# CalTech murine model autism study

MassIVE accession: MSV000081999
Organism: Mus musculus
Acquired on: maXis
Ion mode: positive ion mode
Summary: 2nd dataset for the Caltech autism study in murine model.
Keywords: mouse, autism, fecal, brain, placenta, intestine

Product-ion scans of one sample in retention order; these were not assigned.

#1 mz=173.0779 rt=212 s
[
113.9363;6%
131.9308;10%
132.0052;3%
133.9292;4%
144.0511;8%
148.0014;4%
149.9639;7%
150.0135;10%
150.9433;4%
155.1062;5%
155.9727;6%
162.0152;6%
167.0036;4%
173.0772;100%
]

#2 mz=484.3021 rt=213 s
[
153.0831;6%
156.0775;7%
158.1162;6%
159.0893;9%
175.0749;5%
179.1406;5%
254.1249;5%
309.0583;5%
329.1478;6%
341.2480;6%
416.8339;5%
431.3148;8%
438.2950;6%
465.1880;8%
465.3362;6%
466.1219;6%
466.3084;7%
467.2824;5%
469.3340;6%
477.5352;6%
482.3486;6%
484.2994;100%
]

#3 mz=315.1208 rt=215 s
[
109.0703;17%
121.0618;14%
133.0643;37%
149.0594;100%
150.0659;43%
152.0712;14%
161.0637;16%
166.0878;43%
175.0766;18%
190.1229;15%
209.1476;17%
214.0486;13%
239.1226;12%
265.1624;13%
279.0957;37%
280.1060;15%
294.1196;14%
297.1065;35%
304.1804;15%
306.1860;16%
313.1691;13%
315.1172;66%
]

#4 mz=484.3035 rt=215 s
[
116.8639;10%
132.1066;11%
133.0655;15%
143.1072;11%
145.1009;12%
169.0821;11%
191.1458;14%
211.0667;12%
211.0861;14%
216.1292;10%
248.1466;10%
285.1558;11%
286.1887;10%
297.2126;11%
303.1469;10%
345.1419;17%
417.0247;13%
420.2905;14%
440.3105;11%
466.2855;11%
482.2851;16%
484.3012;100%
]

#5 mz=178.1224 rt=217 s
[
116.9780;10%
118.0843;8%
119.0498;39%
120.9987;14%
134.9959;14%
160.9173;12%
178.1194;100%
]

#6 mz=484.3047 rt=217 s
[
110.0725;47%
118.0857;40%
120.0842;88%
123.1160;75%
149.0948;51%
187.0896;43%
247.1528;43%
248.1637;51%
260.1652;40%
267.1440;40%
275.1983;47%
283.1741;72%
288.1465;48%
297.1368;46%
372.1184;42%
381.0916;42%
410.2773;100%
430.0583;40%
463.3122;45%
465.1697;42%
467.2942;48%
481.7396;41%
]

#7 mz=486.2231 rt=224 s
[
126.0926;11%
128.0680;11%
138.0901;39%
168.0628;24%
171.0800;14%
182.0789;26%
253.0884;11%
257.0588;11%
271.1093;16%
289.1116;11%
304.1174;12%
345.1479;30%
349.1388;100%
350.1520;21%
410.2140;14%
412.3169;13%
431.3165;12%
469.2883;11%
483.2883;11%
484.1491;12%
484.3040;43%
486.2177;38%
]

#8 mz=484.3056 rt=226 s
[
84.0841;7%
111.0790;9%
147.0769;7%
156.0755;15%
157.0831;8%
167.0788;7%
174.0240;6%
182.0873;9%
213.1244;6%
228.1488;5%
281.0631;8%
345.1535;7%
347.2426;5%
349.1552;12%
405.1122;7%
438.2405;6%
481.2404;6%
481.2835;17%
481.5813;7%
482.2806;18%
482.3343;6%
484.3040;100%
]

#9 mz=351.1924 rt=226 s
[
107.0838;3%
120.0822;4%
124.0763;10%
136.0761;30%
157.0757;3%
164.0706;80%
165.0728;10%
182.0814;100%
183.0825;9%
226.0482;3%
280.0963;4%
315.1932;5%
332.1397;6%
351.1974;6%
]

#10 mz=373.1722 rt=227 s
[
97.0859;12%
124.0762;15%
126.0973;16%
130.0660;32%
133.0999;11%
143.0986;13%
146.0614;10%
164.0150;11%
177.0525;13%
183.8326;11%
193.0824;15%
202.1471;13%
204.0639;15%
232.0757;11%
233.1099;11%
233.1303;11%
237.1602;12%
248.0865;13%
311.1334;14%
364.1743;12%
371.2326;18%
373.1739;100%
]

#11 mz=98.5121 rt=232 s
[
87.0004;80%
90.9420;21%
96.0094;100%
]

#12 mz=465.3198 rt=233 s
[
156.0753;18%
175.1434;13%
196.1497;17%
211.1732;13%
251.1245;13%
253.1925;14%
255.1779;13%
271.2030;22%
273.1222;20%
287.2019;27%
290.1901;13%
293.2141;13%
301.1767;17%
333.1984;13%
412.2635;15%
429.2979;22%
447.3076;73%
449.3253;31%
460.1894;15%
463.1841;100%
463.2641;13%
465.3138;37%
]

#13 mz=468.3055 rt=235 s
[
132.1076;6%
156.0741;17%
192.1055;6%
219.0721;5%
220.2641;6%
239.1083;5%
265.0999;6%
269.1741;6%
271.2138;6%
279.2112;6%
288.2029;5%
318.2513;9%
343.1835;5%
359.6618;6%
363.1667;5%
366.1934;8%
423.2846;7%
457.2068;5%
466.1494;5%
466.2164;5%
466.2857;12%
468.3082;100%
]

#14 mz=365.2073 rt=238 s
[
136.0737;10%
138.0928;17%
148.0742;35%
150.0541;32%
157.1027;14%
164.0715;18%
166.0865;65%
174.1031;11%
192.0625;14%
194.0808;15%
214.1210;10%
231.1466;32%
238.1032;100%
245.1100;10%
259.1463;12%
273.1585;25%
274.1628;12%
291.1258;19%
291.1701;32%
301.1575;11%
319.1677;58%
320.1585;8%
]

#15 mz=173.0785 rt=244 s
[
118.0822;9%
144.0560;9%
144.9797;10%
145.0851;10%
149.9389;8%
150.9641;9%
154.0450;7%
173.0789;100%
]

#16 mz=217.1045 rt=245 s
[
89.0533;7%
98.9743;10%
124.0749;9%
134.9297;5%
145.0997;7%
156.0746;7%
183.0310;12%
184.0385;12%
192.9879;9%
195.0192;10%
199.1005;17%
199.1469;12%
217.1057;100%
]

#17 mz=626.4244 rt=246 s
[
157.1334;4%
171.1204;5%
185.1321;8%
198.1262;4%
199.1798;8%
216.1341;10%
227.1747;19%
242.1488;4%
256.1675;4%
298.2183;9%
310.2159;7%
329.2228;10%
341.2444;4%
382.2502;5%
383.2985;4%
400.2593;4%
495.3266;7%
513.3381;5%
540.2798;4%
608.4055;10%
623.0308;8%
626.4236;100%
]

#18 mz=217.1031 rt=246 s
[
107.0472;4%
107.0827;5%
121.1028;4%
141.0451;5%
151.9807;4%
153.0170;5%
159.9367;4%
160.0289;7%
169.0352;10%
172.2073;12%
176.9831;7%
181.0445;4%
181.0785;7%
183.0423;14%
192.9804;4%
195.0012;4%
195.0369;3%
204.9888;8%
206.0574;8%
213.0143;5%
213.0385;8%
217.1060;100%
]

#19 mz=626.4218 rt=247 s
[
115.0873;6%
122.0484;6%
185.1309;8%
187.1408;6%
199.1812;11%
200.1756;8%
216.1309;18%
227.1720;7%
298.2118;10%
301.1506;8%
329.2186;14%
353.2747;7%
441.2940;8%
492.1684;6%
582.4016;8%
607.3220;7%
608.4188;6%
612.3323;8%
619.9059;7%
623.0333;15%
624.0319;8%
626.4246;100%
]

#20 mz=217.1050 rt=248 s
[
89.0601;7%
107.0480;8%
133.9261;13%
151.9292;5%
174.0226;18%
175.9597;6%
179.0033;6%
183.0309;11%
188.1198;11%
194.9948;8%
199.1091;7%
199.9987;7%
201.0099;7%
201.1228;5%
217.1036;100%
]

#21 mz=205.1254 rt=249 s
[
75.0277;11%
106.0446;10%
107.0499;11%
123.0094;5%
126.0572;10%
146.0607;10%
154.9740;13%
160.9554;11%
163.1113;8%
170.0619;9%
179.0889;12%
183.1468;6%
188.0950;6%
202.0980;10%
205.1263;100%
]

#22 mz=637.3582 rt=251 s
[
227.0311;15%
259.0647;15%
259.0943;14%
271.0500;13%
301.1504;22%
344.1764;35%
394.2040;14%
408.2289;15%
433.1444;14%
466.2317;89%
467.2367;79%
468.2474;38%
469.2444;22%
519.2701;18%
568.6026;13%
591.3199;100%
592.3220;44%
593.3317;14%
596.3265;12%
635.3264;16%
635.3721;14%
637.3625;78%
]

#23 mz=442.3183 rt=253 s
[
128.0748;11%
159.1185;10%
210.1350;11%
211.1474;12%
253.2014;13%
275.1555;13%
285.1850;15%
309.2013;13%
314.1908;11%
335.2341;11%
353.2481;34%
354.2470;10%
371.2570;100%
372.2645;31%
379.2255;13%
381.1718;10%
389.2719;36%
390.2710;12%
407.2687;12%
407.2962;15%
430.6824;11%
440.3051;13%
]

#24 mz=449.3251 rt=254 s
[
119.0824;29%
121.1029;17%
135.1189;17%
136.0580;25%
159.1176;40%
187.1474;24%
199.1471;25%
251.1446;22%
253.1939;54%
259.2151;17%
269.1828;18%
271.1987;21%
377.2855;25%
395.2911;100%
396.3014;31%
413.3132;45%
414.3028;42%
429.2947;18%
431.3132;83%
432.3232;25%
447.2777;60%
449.3228;82%
]

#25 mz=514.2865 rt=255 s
[
120.0608;20%
126.0212;61%
137.0572;18%
165.0617;17%
173.0645;19%
260.1709;23%
286.1087;21%
297.1429;21%
331.0773;32%
335.2601;19%
358.1180;21%
451.3189;22%
459.9985;18%
464.2903;27%
478.2579;44%
490.1624;21%
496.2711;100%
497.2810;32%
502.2214;24%
502.7591;18%
512.2690;22%
512.3413;18%
]

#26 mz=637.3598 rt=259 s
[
299.1413;39%
300.1462;12%
358.1513;31%
359.1563;18%
386.1874;11%
387.1906;100%
388.1952;19%
406.2159;15%
464.2162;12%
465.2208;10%
466.2343;68%
467.2329;22%
511.2667;9%
512.2809;19%
513.2894;43%
589.3038;18%
590.2972;16%
591.3159;58%
592.3304;17%
635.2645;9%
635.3380;44%
637.3561;54%
]

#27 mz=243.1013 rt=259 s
[
103.0519;5%
107.0499;45%
121.0622;7%
123.0431;65%
124.0461;19%
125.0196;5%
131.0437;6%
133.0656;100%
134.0712;6%
137.0619;4%
145.1029;6%
147.1120;4%
148.0091;4%
159.9447;4%
172.9606;4%
176.0684;4%
181.0767;4%
183.1202;5%
201.1091;4%
202.1704;4%
218.9766;4%
226.2129;4%
]

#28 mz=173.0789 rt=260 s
[
113.1013;11%
132.1211;8%
132.9680;7%
139.0212;10%
144.9934;8%
147.8819;4%
150.0146;11%
150.9724;5%
152.1856;3%
173.0774;100%
]

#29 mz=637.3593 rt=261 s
[
163.0580;23%
219.0673;21%
297.1236;19%
297.1548;29%
299.1432;33%
347.1944;23%
358.1559;48%
359.1556;24%
387.1877;100%
464.2243;23%
466.2361;52%
467.2040;29%
471.2267;19%
512.2653;23%
518.0440;18%
557.2392;18%
591.3208;76%
592.3200;32%
634.2955;22%
634.4522;20%
635.3465;50%
637.3588;46%
]

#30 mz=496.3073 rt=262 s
[
99.8556;20%
109.1015;24%
114.8905;20%
129.1074;24%
140.1473;19%
175.0396;18%
175.1227;30%
185.1345;19%
223.1465;18%
272.0613;18%
287.1948;20%
297.0242;18%
335.2332;25%
353.2559;42%
414.2994;100%
442.2725;25%
454.2040;19%
461.2946;20%
478.2992;41%
493.1799;24%
494.1802;22%
494.3268;31%
]

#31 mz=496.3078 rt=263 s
[
128.0196;14%
169.1002;17%
173.1257;15%
183.1189;22%
195.0688;15%
225.1664;18%
285.1837;15%
317.0623;28%
317.2182;17%
361.7056;15%
377.2173;16%
378.2841;19%
381.3145;20%
414.2988;26%
415.3047;14%
418.2603;16%
439.3305;26%
477.1890;15%
478.2883;18%
493.3161;15%
494.3230;18%
496.3127;100%
]

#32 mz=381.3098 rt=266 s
[
86.0594;9%
106.0502;10%
109.0840;9%
119.0454;11%
135.1141;16%
170.0803;10%
181.1054;10%
190.1351;12%
201.1642;9%
252.0825;10%
284.2303;11%
287.1879;10%
308.1911;10%
309.2222;11%
313.1999;12%
325.2090;10%
346.2615;16%
351.1244;10%
361.2402;29%
363.2983;15%
364.3133;18%
381.3139;100%
]

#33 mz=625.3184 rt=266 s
[
126.0878;18%
148.0768;36%
159.0889;6%
164.0705;10%
166.0854;17%
182.0815;8%
184.0959;43%
209.0794;6%
219.0119;5%
245.9357;9%
291.1718;31%
292.1723;12%
307.1656;14%
309.1786;47%
393.9732;7%
558.0070;6%
609.2393;6%
622.0245;100%
622.2579;6%
623.0278;13%
623.2695;9%
623.3138;8%
]

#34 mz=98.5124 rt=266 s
[
76.5165;14%
87.0021;31%
87.5064;9%
89.5079;8%
96.0112;23%
98.5116;100%
]

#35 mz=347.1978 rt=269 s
[
160.1038;6%
200.1057;7%
202.1171;5%
203.1181;11%
217.1331;10%
227.1151;19%
228.1327;9%
229.1331;5%
241.1315;9%
242.1268;9%
245.1286;23%
246.1338;9%
253.1897;6%
257.1667;43%
258.1714;18%
274.1694;8%
283.1496;9%
301.1533;25%
302.1569;19%
327.2266;7%
345.2379;7%
347.1964;100%
]

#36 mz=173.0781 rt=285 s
[
131.9275;14%
133.9118;4%
150.0139;16%
155.9706;8%
173.0780;100%
]

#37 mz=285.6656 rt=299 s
[
85.0668;8%
153.0905;8%
164.0795;17%
170.0621;9%
178.0907;9%
183.0830;9%
196.0965;8%
197.1075;12%
206.1118;19%
206.8813;7%
215.1205;40%
216.1215;14%
224.1233;100%
233.1307;62%
242.1375;36%
251.1418;50%
260.1457;53%
263.1555;7%
269.1120;9%
272.1546;34%
274.1506;17%
283.1581;7%
]

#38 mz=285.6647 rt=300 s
[
81.0712;12%
150.0607;11%
184.0963;10%
197.1104;10%
200.1115;8%
206.1134;10%
215.1189;41%
217.1156;9%
224.1250;100%
225.1308;13%
233.1302;82%
236.1295;8%
242.1374;34%
251.1396;35%
254.1416;9%
260.1446;60%
262.8773;8%
263.1484;17%
266.1628;8%
272.1553;62%
274.1549;16%
283.1626;19%
]

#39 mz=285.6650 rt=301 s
[
105.0345;8%
161.0295;9%
178.0987;9%
181.0855;9%
183.0869;9%
191.1068;11%
194.0948;10%
206.1196;13%
215.1190;19%
216.1195;10%
218.1276;10%
224.1272;100%
233.1302;49%
234.1295;9%
242.1352;24%
245.1375;8%
251.1413;52%
254.1432;8%
260.1465;53%
272.1547;44%
274.1561;36%
283.1636;22%
]

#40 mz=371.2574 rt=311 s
[
119.0841;8%
123.0756;8%
133.1002;12%
145.1003;11%
149.0954;11%
161.1292;10%
193.1272;10%
211.1022;8%
215.1435;9%
225.1588;9%
229.1529;17%
261.1839;12%
262.1825;11%
291.2073;8%
296.2056;8%
335.2346;21%
337.2511;10%
353.2487;30%
354.2522;14%
355.2644;19%
369.2314;10%
371.2604;100%
]

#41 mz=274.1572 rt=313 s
[
76.0639;52%
81.0685;77%
109.1043;48%
122.0786;47%
125.0443;47%
125.0591;40%
155.9794;43%
168.0807;51%
177.0790;49%
192.1103;45%
195.9535;40%
206.1177;76%
211.0763;58%
224.1240;100%
227.1249;49%
233.1176;47%
239.1748;41%
253.1347;47%
253.8636;49%
262.8464;57%
263.1620;60%
272.1598;60%
]

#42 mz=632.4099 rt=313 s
[
159.1216;4%
161.1309;4%
173.1339;4%
227.1771;5%
337.2543;12%
355.2651;12%
373.2802;5%
391.2739;6%
395.2351;4%
401.2484;4%
411.2247;5%
412.2132;4%
418.2551;4%
429.2265;13%
446.2834;4%
447.2419;33%
448.2448;9%
465.2534;4%
468.2713;4%
483.2699;6%
579.3218;4%
632.4149;100%
]

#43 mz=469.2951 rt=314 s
[
135.1152;8%
159.1230;8%
224.1243;7%
337.2558;8%
355.2599;21%
356.2624;11%
373.2736;13%
413.2917;8%
428.2673;7%
429.2307;25%
430.2435;12%
431.2779;13%
437.2761;30%
437.7733;11%
446.2799;100%
446.7841;37%
447.2409;81%
448.2444;27%
448.7787;9%
457.7879;22%
458.2947;10%
465.2521;22%
]

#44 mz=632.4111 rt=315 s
[
123.1146;10%
145.0741;14%
147.1197;14%
205.1080;15%
212.1000;12%
246.9118;10%
281.0919;11%
293.1574;11%
299.1386;13%
314.0604;10%
343.2053;15%
373.2693;12%
390.7031;11%
412.2303;11%
429.2345;16%
447.2333;21%
493.2171;13%
509.3170;15%
541.2381;11%
613.3245;12%
629.2568;11%
632.4100;100%
]

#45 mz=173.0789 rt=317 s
[
117.1158;10%
122.0180;4%
132.0035;11%
132.9594;8%
150.0136;13%
155.9706;5%
167.9563;11%
169.0184;6%
173.0774;100%
]

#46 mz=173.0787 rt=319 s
[
111.9819;6%
131.9324;10%
132.0038;9%
132.9298;4%
133.9698;6%
149.9422;14%
150.0116;16%
150.9702;11%
167.9596;8%
173.0783;100%
]

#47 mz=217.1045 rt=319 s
[
86.0613;10%
113.8409;12%
184.0886;6%
215.0874;5%
217.1041;100%
]

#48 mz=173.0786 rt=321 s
[
128.0617;11%
131.0872;9%
132.9587;5%
149.9433;10%
150.0184;11%
158.0678;9%
173.0785;100%
]

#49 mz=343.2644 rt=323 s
[
91.0549;13%
110.0693;14%
119.0098;12%
133.0993;19%
135.1152;17%
151.0662;15%
157.0954;13%
162.1359;15%
163.1492;18%
167.1045;27%
181.1222;17%
198.1133;13%
210.2010;17%
215.1409;13%
229.1634;22%
249.1892;12%
267.2148;13%
275.1935;15%
278.1345;12%
308.2492;12%
339.1537;13%
343.2607;100%
]

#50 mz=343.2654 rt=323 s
[
109.1001;12%
121.0982;20%
147.1150;11%
148.9214;8%
149.1352;10%
161.1369;13%
169.0665;9%
175.1468;15%
189.1313;8%
189.1649;20%
219.0906;12%
239.1469;17%
261.2209;8%
288.2061;10%
291.1533;9%
307.2449;13%
308.2095;9%
325.2417;21%
341.1290;15%
341.1751;14%
341.2778;13%
343.2611;100%
]

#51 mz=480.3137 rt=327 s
[
75.0251;10%
92.0538;13%
165.0689;10%
177.0540;11%
195.1156;12%
197.1333;19%
209.1245;18%
227.1515;21%
227.1815;11%
251.1775;12%
253.1560;10%
269.1858;11%
317.2208;14%
335.2413;44%
336.2447;13%
426.2809;16%
427.2849;13%
444.2840;19%
462.3028;70%
463.3107;23%
478.3109;21%
480.3104;100%
]

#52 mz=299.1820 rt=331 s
[
82.0715;8%
89.0601;7%
107.0861;6%
115.0569;11%
119.0874;8%
125.1320;6%
175.0973;9%
192.0437;8%
210.1146;6%
225.0296;6%
235.0822;6%
243.9068;10%
254.0724;8%
255.2142;7%
257.2459;8%
268.1175;9%
271.2072;13%
280.2450;9%
284.1254;7%
297.0700;6%
297.2412;8%
299.1845;100%
]

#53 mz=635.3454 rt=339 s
[
138.0221;13%
213.1254;12%
245.1348;19%
283.1438;13%
297.1262;21%
299.1380;24%
317.1841;22%
346.1972;18%
348.1982;14%
447.2124;14%
455.3643;12%
464.2063;20%
465.2250;23%
467.3674;12%
543.6293;20%
589.3019;100%
590.2970;48%
591.0265;12%
592.3046;14%
593.3425;12%
600.2761;12%
607.3569;23%
]

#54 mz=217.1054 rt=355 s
[
112.1041;11%
133.1006;6%
151.9377;7%
156.0607;13%
157.0823;6%
162.0795;9%
167.0215;10%
173.9835;9%
174.9570;9%
217.1052;100%
]

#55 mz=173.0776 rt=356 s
[
74.9310;8%
131.9312;21%
131.9538;5%
149.9250;4%
149.9407;5%
150.0074;5%
150.9693;9%
167.9489;10%
173.0774;100%
]

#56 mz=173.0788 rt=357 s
[
90.9454;4%
131.0826;5%
149.9592;4%
150.0134;11%
150.9686;5%
168.9510;5%
173.0770;100%
]

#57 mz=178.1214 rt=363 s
[
77.0392;14%
119.0520;39%
135.9633;9%
149.0153;6%
174.9612;14%
178.1230;100%
]

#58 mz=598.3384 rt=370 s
[
127.0869;5%
133.0965;5%
134.0613;5%
162.0538;75%
173.0226;6%
177.0596;6%
190.0505;29%
208.0595;100%
209.0576;10%
233.1660;8%
316.1682;5%
320.2406;5%
330.2120;5%
355.2596;8%
399.2341;7%
461.3172;6%
484.2709;5%
529.2770;5%
538.0032;5%
550.3617;6%
581.2787;5%
595.3569;6%
]

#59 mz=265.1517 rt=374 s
[
75.0425;49%
105.0699;44%
108.9579;40%
113.9615;58%
131.0878;39%
131.9724;40%
156.0613;53%
162.9682;42%
170.1239;42%
175.0903;37%
177.0626;81%
205.0977;65%
206.1133;42%
208.0148;39%
212.1066;51%
215.0937;65%
223.1098;86%
224.1212;100%
244.8771;49%
245.1432;53%
253.1379;54%
254.1362;51%
]

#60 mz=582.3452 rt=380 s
[
79.0570;3%
83.0806;3%
128.0522;3%
146.0593;42%
147.1197;5%
161.1394;4%
167.0836;3%
174.0542;21%
192.0382;6%
192.0647;100%
193.0669;7%
201.1525;3%
307.1532;3%
355.2587;4%
373.2627;4%
391.2786;4%
392.8928;4%
403.2115;4%
451.0819;5%
548.7573;4%
564.3676;4%
582.3412;14%
]
